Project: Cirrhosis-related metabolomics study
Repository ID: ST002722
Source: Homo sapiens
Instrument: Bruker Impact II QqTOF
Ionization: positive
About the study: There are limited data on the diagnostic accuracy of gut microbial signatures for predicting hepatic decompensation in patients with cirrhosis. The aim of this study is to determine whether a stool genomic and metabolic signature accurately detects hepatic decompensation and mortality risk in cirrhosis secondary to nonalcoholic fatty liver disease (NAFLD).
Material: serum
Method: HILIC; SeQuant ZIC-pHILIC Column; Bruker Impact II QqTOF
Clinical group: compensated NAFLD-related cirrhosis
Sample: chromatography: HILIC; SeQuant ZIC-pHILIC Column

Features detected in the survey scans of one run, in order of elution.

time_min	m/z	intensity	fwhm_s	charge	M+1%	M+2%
0.99	251.186	5.3e2	27	-	-	-
1.00	297.277	6.2e2	20	-	-	-
1.00	333.179	3.7e2	7	-	-	-
1.01	126.055	4.8e2	5	-	-	-
1.01	426.211	4.7e2	5	-	-	-
1.03	296.118	6.9e2	7	-	-	-
1.06	130.085	7.0e2	14	-	-	-
1.06	239.147	6.9e2	10	-	-	-
1.06	345.205	5.9e2	12	-	-	-
1.06	305.183	5.5e2	20	-	-	-
1.09	420.331	8.3e2	23	-	-	-
1.09	340.037	4.6e2	9	-	-	-
1.10	115.111	1.9e3	15	-	-	-
1.10	329.212	8.3e2	10	-	-	-
1.10	388.255	5.7e2	19	-	-	-
1.10	419.317	5.2e2	8	-	-	-
1.16	283.259	5.5e2	6	-	-	-
1.16	592.374	7.1e2	10	-	-	-
1.16	89.071	5.5e2	11	-	-	-
1.16	391.284	4.2e2	14	-	-	-
1.23	663.454	1.2e3	67	-	-	-
1.23	588.355	9.3e2	10	-	-	-
1.23	950.591	8.7e2	8	-	-	-
1.23	440.269	8.2e2	14	-	-	-
1.32	248.095	2.0e3	10	-	-	-
1.32	316.195	1.4e3	7	-	-	-
1.32	358.241	1.2e3	13	-	-	-
1.32	340.215	6.4e2	7	-	-	-
1.34	358.131	1.3e3	10	-	-	-
1.34	272.211	9.0e2	8	-	-	-
1.39	271.205	2.5e3	13	-	-	-
1.39	460.286	1.5e3	5	-	-	-
1.39	388.253	1.5e3	11	-	-	-
1.39	756.381	1.1e3	8	-	-	-
1.39	755.372	9.0e2	8	-	-	-
1.39	123.054	4.9e2	17	-	-	-
1.40	354.100	1.1e3	9	-	-	-
1.40	390.267	8.0e2	8	-	-	-
1.45	484.282	1.3e3	15	-	-	-
1.45	405.280	1.0e3	18	-	-	-
1.45	102.128	5.0e2	15	-	-	-
1.50	813.504	2.6e3	12	-	-	-
1.50	830.529	2.3e3	12	-	-	-
1.50	419.256	2.1e3	14	-	-	-
1.50	155.009	1.4e3	12	-	-	-
1.50	396.250	5.1e2	11	-	-	-
1.54	408.251	1.9e3	11	-	-	-
1.54	379.261	9.1e2	12	-	-	-
1.54	424.285	9.0e2	12	-	-	-
1.54	382.235	7.5e2	9	-	-	-
1.63	615.308	2.1e3	9	-	-	-
1.63	643.341	6.2e2	6	-	-	-
1.64	820.348	1.5e3	11	1	57	-
1.64	114.091	5.8e2	9	-	-	-
1.64	942.722	5.7e2	9	-	-	-
1.65	735.681	9.8e2	9	2	97	-
1.65	462.252	5.8e2	12	-	-	-
1.65	636.155	5.5e2	9	-	-	-
1.69	940.719	2.0e3	12	2	79	-
1.69	304.225	4.8e2	11	-	-	-
1.72	616.130	1.4e3	11	1	43	-
1.72	839.692	8.6e2	6	-	-	-
1.73	838.700	1.7e3	12	-	-	-
1.88	592.493	2.3e3	9	-	-	-
1.88	674.982	2.3e3	12	-	-	-
1.98	223.168	2.5e3	18	-	-	-
1.98	592.418	2.5e3	20	-	-	-
2.03	723.840	2.6e3	15	-	-	-
2.03	662.952	2.5e3	15	-	-	-
2.03	554.389	2.5e3	15	-	-	-
2.03	435.311	2.0e3	12	-	-	-
2.08	719.169	2.6e3	15	-	-	-
2.08	763.194	2.6e3	21	-	-	-
2.08	845.583	2.6e3	21	-	-	-
2.08	748.854	2.4e3	26	-	-	-
2.08	661.789	2.4e3	12	-	-	-
2.08	753.191	2.4e3	12	3	120	-
2.08	545.880	2.4e3	12	-	-	-
2.08	874.604	2.4e3	21	-	-	-
2.08	954.654	2.3e3	15	-	-	-
2.08	842.588	2.1e3	53	-	-	-
2.13	680.808	2.6e3	18	3	106	-
2.13	695.808	2.6e3	12	-	-	-
2.13	733.843	2.6e3	26	-	-	-
2.13	725.502	2.6e3	32	-	-	-
2.13	754.522	2.5e3	29	-	-	-
2.13	811.558	2.4e3	15	-	-	-
2.13	773.198	2.2e3	15	3	152	-
2.18	812.559	2.5e3	29	-	-	-
2.18	770.042	2.5e3	53	-	-	-
2.18	798.554	2.4e3	47	2	86	-
2.18	665.456	2.3e3	18	-	-	-
2.18	748.028	2.2e3	47	-	-	-
2.22	831.575	2.6e3	35	-	-	-
2.22	904.626	1.9e3	15	-	-	-
2.27	745.519	2.5e3	59	-	-	-
2.27	759.032	1.7e3	35	-	-	-
2.27	795.309	1.6e3	35	2	123	-
2.32	135.101	2.3e3	12	-	-	-
2.32	780.797	2.2e3	32	2	83	-
2.32	741.268	2.1e3	29	-	-	-
2.32	762.781	2.1e3	27	-	-	-
2.32	221.153	1.8e3	18	-	-	-
2.32	722.755	1.7e3	21	-	-	-
2.32	723.005	1.7e3	26	-	-	-
2.32	828.081	1.7e3	21	-	-	-
2.32	890.620	1.7e3	50	-	-	-
2.32	803.060	1.6e3	41	-	-	-
2.32	788.300	1.6e3	41	-	-	-
2.32	592.395	1.5e3	12	-	-	-
2.37	794.513	2.3e3	12	-	-	-
2.37	852.560	2.3e3	65	-	-	-
2.37	824.829	2.3e3	24	-	-	-
2.37	781.051	2.2e3	24	-	-	-
2.37	774.541	2.2e3	136	-	-	-
2.37	548.366	2.0e3	12	-	-	-
2.37	755.778	1.9e3	38	-	-	-
2.37	450.303	1.8e3	12	-	-	-
2.37	810.316	1.8e3	35	-	-	-
2.37	853.851	1.7e3	18	-	-	-
2.37	730.263	1.7e3	18	-	-	-
2.37	744.927	1.4e3	47	-	-	-
2.42	340.235	2.6e3	12	-	-	-
2.42	752.026	1.8e3	38	-	-	-
2.42	850.345	1.8e3	47	-	-	-
2.42	710.100	1.7e3	76	-	-	-
2.42	742.322	1.6e3	130	-	-	-
2.42	748.125	1.6e3	127	-	-	-
2.42	750.728	1.6e3	47	-	-	-
2.42	713.102	1.6e3	82	-	-	-
2.47	209.116	2.3e3	21	-	-	-
2.47	165.089	2.2e3	21	-	-	-
2.47	724.711	1.8e3	47	-	-	-
2.47	753.930	1.8e3	59	-	-	-
2.47	739.322	1.6e3	79	-	-	-
2.47	759.280	1.5e3	47	-	-	-
2.47	733.318	1.5e3	112	-	-	-
2.47	730.914	1.5e3	56	-	-	-
2.47	718.906	1.5e3	109	-	-	-
2.47	704.096	1.5e3	73	-	-	-
2.52	250.165	2.2e3	12	-	-	-
2.52	739.122	2.1e3	56	-	-	-
2.52	753.731	2.1e3	41	-	-	-
2.52	271.154	2.0e3	15	-	-	-
2.52	408.311	1.9e3	24	-	-	-
2.52	724.909	1.8e3	109	-	-	-
2.52	784.798	1.7e3	38	-	-	-
2.52	766.786	1.7e3	41	-	-	-
2.52	832.331	1.6e3	44	-	-	-
2.52	747.927	1.5e3	56	-	-	-
2.52	701.098	1.3e3	21	-	-	-
2.57	748.273	1.9e3	26	-	-	-
2.57	803.314	1.4e3	59	-	-	-
2.57	680.881	1.2e3	24	-	-	-
2.62	442.161	2.3e3	18	-	-	-
2.62	213.148	2.2e3	29	-	-	-
2.62	520.332	2.0e3	15	-	-	-
2.62	721.908	2.0e3	121	-	-	-
2.62	103.076	2.0e3	32	-	-	-
2.62	248.128	1.9e3	18	-	-	-
2.62	698.294	1.8e3	35	-	-	-
2.62	750.929	1.7e3	118	-	-	-
2.62	682.481	1.5e3	115	-	-	-
2.62	854.580	1.4e3	68	-	-	-
2.62	391.285	1.3e3	21	-	-	-
2.62	669.467	1.2e3	76	-	-	-
2.62	695.687	1.2e3	24	-	-	-
2.67	474.294	2.4e3	12	-	-	-
2.67	216.194	2.2e3	15	-	-	-
2.67	405.212	2.1e3	15	-	-	-
2.67	436.254	1.9e3	50	-	-	-
2.67	518.319	1.6e3	12	-	-	-
2.67	141.090	1.4e3	24	-	-	-
2.72	341.212	2.5e3	47	-	-	-
2.72	243.122	1.7e3	18	-	-	-
2.72	876.563	1.4e3	53	-	-	-
2.72	846.839	1.2e3	29	-	-	-
2.72	689.686	1.2e3	47	-	-	-
2.72	885.549	1.2e3	18	-	-	-
2.72	878.572	9.6e2	12	-	-	-
2.76	157.121	2.6e3	15	-	-	-
2.76	377.232	2.3e3	32	-	-	-
2.76	139.111	1.9e3	18	-	-	-
2.76	143.069	1.9e3	12	-	-	-
2.76	709.901	1.6e3	64	-	-	-
2.76	215.174	1.5e3	12	-	-	-
2.76	608.133	1.4e3	24	-	-	-
2.76	675.274	1.3e3	21	-	-	-
2.76	655.424	1.3e3	18	-	-	-
2.76	774.292	1.2e3	26	-	-	-
2.76	759.778	1.0e3	29	-	-	-
2.81	151.074	2.5e3	21	-	-	-
2.81	853.562	1.4e3	44	-	-	-
2.81	809.574	1.3e3	24	-	-	-
2.81	730.315	1.1e3	82	-	-	-
2.81	367.210	1.1e3	21	-	-	-
2.81	745.266	1.0e3	47	-	-	-
2.81	730.115	9.1e2	44	-	-	-
2.86	173.079	2.6e3	26	-	-	-
2.86	123.080	2.3e3	35	-	-	-
2.86	792.304	1.3e3	59	-	-	-
2.86	378.236	1.1e3	15	-	-	-
2.86	843.093	1.0e3	44	-	-	-
2.86	336.225	1.0e3	15	-	-	-
2.86	803.366	9.8e2	26	-	-	-
2.91	167.105	2.2e3	41	-	-	-
2.91	412.268	1.7e3	21	-	-	-
2.91	237.133	1.6e3	29	-	-	-
2.91	225.111	1.2e3	29	-	-	-
2.91	854.095	1.1e3	29	-	-	-
2.91	686.885	9.6e2	56	-	-	-
2.91	817.819	9.0e2	26	-	-	-
2.96	107.071	1.8e3	15	-	-	-
2.96	704.296	1.4e3	73	-	-	-
2.96	794.759	1.4e3	35	-	-	-
2.96	713.496	1.1e3	29	-	-	-
2.96	850.095	1.1e3	21	-	-	-
2.96	251.128	1.0e3	18	-	-	-
2.96	797.765	9.7e2	32	-	-	-
3.01	201.159	2.0e3	15	-	-	-
3.01	725.506	1.1e3	32	-	-	-
3.01	826.568	9.5e2	23	-	-	-
3.01	735.360	8.9e2	20	-	-	-
3.01	738.520	8.8e2	35	-	-	-
3.06	829.561	1.7e3	50	-	-	-
3.06	710.299	1.7e3	59	-	-	-
3.06	689.482	1.3e3	85	-	-	-
3.06	876.610	1.3e3	62	-	-	-
3.06	851.541	1.2e3	26	-	-	-
3.06	701.987	1.1e3	35	-	-	-
3.06	631.441	1.0e3	23	-	-	-
3.06	856.589	9.2e2	20	-	-	-
3.06	698.891	8.5e2	38	-	-	-
3.06	855.585	7.4e2	32	-	-	-
3.11	369.227	2.2e3	21	-	-	-
3.11	188.127	2.2e3	15	-	-	-
3.11	216.159	2.1e3	9	-	-	-
3.11	144.101	2.1e3	20	-	-	-
3.11	122.096	1.4e3	106	-	-	-
3.11	831.571	1.1e3	29	-	-	-
3.11	695.889	9.8e2	26	-	-	-
3.11	872.358	9.0e2	47	-	-	-
3.11	872.113	8.4e2	17	-	-	-
3.11	815.371	7.9e2	12	-	-	-
3.16	132.101	2.3e3	100	-	-	-
3.16	391.213	1.1e3	35	-	-	-
3.16	768.147	1.1e3	23	-	-	-
3.16	799.559	1.1e3	44	2	97	-
3.16	405.213	1.0e3	14	-	-	-
3.16	733.119	9.5e2	29	-	-	-
3.16	271.243	9.5e2	17	-	-	-
3.16	908.632	8.6e2	17	-	-	-
3.16	356.228	8.5e2	17	-	-	-
3.20	231.123	2.1e3	14	-	-	-
3.20	785.592	1.8e3	23	1	63	-
3.20	213.111	1.1e3	17	-	-	-
3.20	792.353	7.9e2	17	-	-	-
3.25	191.163	1.8e3	109	-	-	-
3.25	739.717	1.4e3	112	-	-	-
3.25	745.727	1.2e3	29	-	-	-
3.25	771.142	1.1e3	38	-	-	-
3.25	728.109	1.1e3	91	-	-	-
3.25	706.900	1.1e3	38	-	-	-
3.25	738.918	8.9e2	35	-	-	-
3.25	694.478	8.0e2	32	-	-	-
3.25	912.633	7.9e2	23	-	-	-
3.30	681.281	9.9e2	29	-	-	-
3.30	72.081	8.1e2	29	-	-	-
3.35	725.436	2.3e3	23	-	-	-
3.35	315.134	2.0e3	79	-	-	-
3.35	131.117	1.8e3	103	-	-	-
3.35	200.144	8.1e2	12	-	-	-
3.40	448.305	2.0e3	38	-	-	-
3.40	817.975	1.0e3	20	-	-	-
3.40	868.858	9.6e2	38	-	-	-
3.40	647.269	9.5e2	15	-	-	-
3.40	879.867	8.4e2	23	-	-	-
3.45	665.282	2.5e3	23	1	62	-
3.45	295.176	1.4e3	21	-	-	-
3.45	169.096	1.3e3	21	-	-	-
3.45	704.692	9.3e2	23	-	-	-
3.45	347.160	8.8e2	23	-	-	-
3.45	759.337	7.2e2	26	-	-	-
3.50	793.403	1.7e3	32	-	-	-
3.50	713.502	1.3e3	15	-	-	-
3.50	741.728	6.6e2	26	-	-	-
3.55	780.444	1.5e3	18	1	63	-
3.55	777.145	1.5e3	89	-	-	-
3.55	710.495	1.5e3	53	1	64	-
3.55	715.905	1.1e3	15	-	-	-
3.55	798.552	8.3e2	35	-	-	-
3.55	748.192	8.2e2	21	-	-	-
3.59	771.341	1.5e3	115	-	-	-
3.59	725.108	1.4e3	118	-	-	-
3.59	727.312	1.2e3	24	-	-	-
3.59	251.149	9.9e2	26	-	-	-
3.64	727.909	1.6e3	56	-	-	-
3.64	736.717	1.5e3	109	-	-	-
3.64	672.336	1.0e3	18	-	-	-
3.64	217.142	9.3e2	15	-	-	-
3.64	687.287	8.5e2	21	-	-	-
3.64	696.085	8.3e2	20	-	-	-
3.69	170.116	1.8e3	41	-	-	-
3.69	762.934	1.8e3	100	-	-	-
3.69	125.070	1.7e3	47	-	-	-
3.69	777.345	1.6e3	79	-	-	-
3.69	86.097	1.4e3	56	-	-	-
3.69	722.305	1.2e3	70	-	-	-
3.69	723.504	1.1e3	62	3	81	-
3.69	804.358	9.6e2	24	-	-	-
3.74	800.554	1.6e3	23	-	-	-
3.74	771.941	1.5e3	76	-	-	-
3.74	419.255	1.5e3	82	-	-	-
3.74	721.708	1.5e3	100	-	-	-
3.74	716.304	1.4e3	47	-	-	-
3.74	818.175	1.3e3	41	-	-	-
3.74	677.478	1.0e3	41	-	-	-
3.74	689.982	9.4e2	62	-	-	-
3.74	728.679	9.0e2	23	-	-	-
3.74	775.036	8.5e2	20	-	-	-
3.79	742.721	1.8e3	65	-	-	-
3.79	771.739	1.7e3	80	-	-	-
3.79	845.495	1.5e3	41	-	-	-
3.79	731.111	1.3e3	85	-	-	-
3.79	313.274	1.2e3	76	-	-	-
3.79	478.292	9.9e2	18	-	-	-
3.79	725.507	9.5e2	32	-	-	-
3.79	739.118	9.2e2	21	-	-	-
3.79	769.535	9.2e2	35	-	-	-
3.79	891.616	8.1e2	18	-	-	-
3.84	173.127	2.4e3	12	-	-	-
3.84	757.129	1.9e3	71	-	-	-
3.84	869.493	1.5e3	38	-	-	-
3.84	783.149	1.5e3	112	-	-	-
3.84	791.752	1.5e3	103	-	-	-
3.84	728.509	1.5e3	53	-	-	-
3.84	739.315	1.4e3	33	-	-	-
3.84	766.135	1.4e3	103	-	-	-
3.84	697.485	1.3e3	47	-	-	-
3.84	271.164	1.3e3	23	-	-	-
3.84	871.506	1.2e3	15	-	-	-
3.84	769.334	1.1e3	62	-	-	-
3.84	461.267	1.0e3	29	-	-	-
3.84	726.677	1.0e3	50	-	-	-
3.84	725.306	1.0e3	50	-	-	-
3.84	823.781	9.2e2	32	-	-	-
3.84	710.690	9.0e2	15	-	-	-
3.84	817.776	8.0e2	32	-	-	-
3.89	777.740	2.0e3	62	-	-	-
3.89	759.933	1.9e3	109	-	-	-
3.89	753.929	1.8e3	42	-	-	-
3.89	821.173	1.7e3	65	-	-	-
3.89	756.930	1.7e3	127	-	-	-
3.89	710.298	1.3e3	35	-	-	-
3.89	779.947	1.3e3	74	1	78	-
3.89	744.923	1.1e3	47	-	-	-
3.89	719.105	1.1e3	82	-	-	-
3.89	783.948	9.9e2	23	-	-	-
3.89	736.015	9.6e2	18	-	-	-
3.89	740.511	9.4e2	23	-	-	-
3.89	689.820	9.3e2	24	-	-	-
3.94	203.126	2.6e3	18	-	-	-
3.94	454.293	2.5e3	74	-	-	-
3.94	601.335	1.9e3	41	-	-	-
3.94	780.348	1.8e3	80	-	-	-
3.94	806.763	1.7e3	62	-	-	-
3.94	774.345	1.6e3	71	-	-	-
3.94	763.333	1.5e3	44	-	-	-
3.94	665.245	1.5e3	38	-	-	-
3.94	760.331	1.4e3	95	-	-	-
3.94	774.142	1.4e3	109	-	-	-
3.94	738.514	1.3e3	77	-	-	-
3.94	830.377	1.3e3	50	-	-	-
3.94	844.787	1.2e3	42	-	-	-
3.94	772.141	1.2e3	53	-	-	-
3.94	776.946	9.7e2	50	-	-	-
3.94	731.008	8.8e2	18	-	-	-
3.99	213.097	2.3e3	30	-	-	-
3.99	844.588	2.0e3	42	-	-	-
3.99	788.953	1.9e3	86	-	-	-
3.99	774.740	1.8e3	71	-	-	-
3.99	777.347	1.8e3	33	-	-	-
3.99	827.177	1.7e3	45	-	-	-
3.99	174.111	1.7e3	21	-	-	-
3.99	847.591	1.7e3	53	-	-	-
3.99	736.916	1.6e3	41	-	-	-
3.99	692.321	1.3e3	36	-	-	-
3.99	830.571	1.3e3	94	-	-	-
3.99	699.488	1.3e3	77	-	-	-
3.99	208.096	1.2e3	15	-	-	-
3.99	876.601	1.2e3	27	-	-	-
3.99	701.825	1.1e3	53	-	-	-
3.99	719.002	1.1e3	83	-	-	-
3.99	809.169	1.1e3	62	-	-	-
3.99	698.891	1.1e3	29	-	-	-
3.99	716.669	1.1e3	21	-	-	-
3.99	714.165	1.0e3	53	-	-	-
3.99	797.360	9.5e2	29	-	-	-
4.04	765.536	2.1e3	112	-	-	-
4.04	760.130	2.0e3	74	-	-	-
